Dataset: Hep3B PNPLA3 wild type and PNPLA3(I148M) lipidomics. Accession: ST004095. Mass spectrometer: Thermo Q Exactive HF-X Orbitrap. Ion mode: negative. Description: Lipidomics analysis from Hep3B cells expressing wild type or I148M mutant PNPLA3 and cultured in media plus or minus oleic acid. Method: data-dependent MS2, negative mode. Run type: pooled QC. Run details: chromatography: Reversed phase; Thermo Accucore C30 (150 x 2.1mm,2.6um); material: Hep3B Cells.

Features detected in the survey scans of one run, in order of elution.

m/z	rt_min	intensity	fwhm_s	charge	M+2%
794.6324	22.63	1.6e4	13	-	-
556.4809	22.63	1.4e4	22	-	-
719.5862	22.63	1.4e4	16	-	-
656.8850	22.65	1.5e4	7	-	-
262.9760	22.65	1.5e4	41	-	-
300.0675	22.65	1.4e4	12	-	-
583.5327	22.65	4.7e4	156	-	-
302.8325	22.66	1.6e4	4	-	-
777.6338	22.66	1.5e4	11	-	-
769.5704	22.66	1.4e4	8	-	-
214.6180	22.69	2.1e4	1	-	-
569.4954	22.69	1.4e4	15	-	-
367.9064	22.69	1.4e4	29	-	-
695.6554	22.70	1.8e4	9	-	-
302.8280	22.70	1.8e4	1	-	-
741.6807	22.72	1.4e4	6	-	-
762.6019	22.72	2.7e4	4	-	-
737.5811	22.72	2.1e4	2	-	-
214.6250	22.72	1.7e4	3	-	-
612.5643	22.72	2.1e4	3	-	-
241.9959	22.72	2.0e4	1	-	-
214.6210	22.73	2.4e4	9	-	-
759.7966	22.73	1.5e4	14	-	-
667.6255	22.73	2.3e4	2	1	-
640.5962	22.73	1.5e4	12	-	-
731.7651	22.76	1.6e4	10	-	-
214.6233	22.77	2.1e4	4	-	-
227.0921	22.77	1.5e4	9	-	-
691.6973	22.77	1.4e4	7	-	-
610.5622	22.77	2.6e4	7	-	-
815.8590	22.77	1.4e4	11	-	-
747.7596	22.78	1.7e4	9	-	-
804.5763	22.78	1.5e4	18	-	-
762.7782	22.78	1.4e4	2	-	-
485.4198	22.78	2.9e4	10	-	-
611.5398	22.78	1.5e4	3	-	-
497.4577	22.78	1.5e4	6	-	-
539.5053	22.79	1.5e4	9	-	-
773.8124	22.79	1.4e4	21	-	-
580.5755	22.79	1.4e4	11	-	-
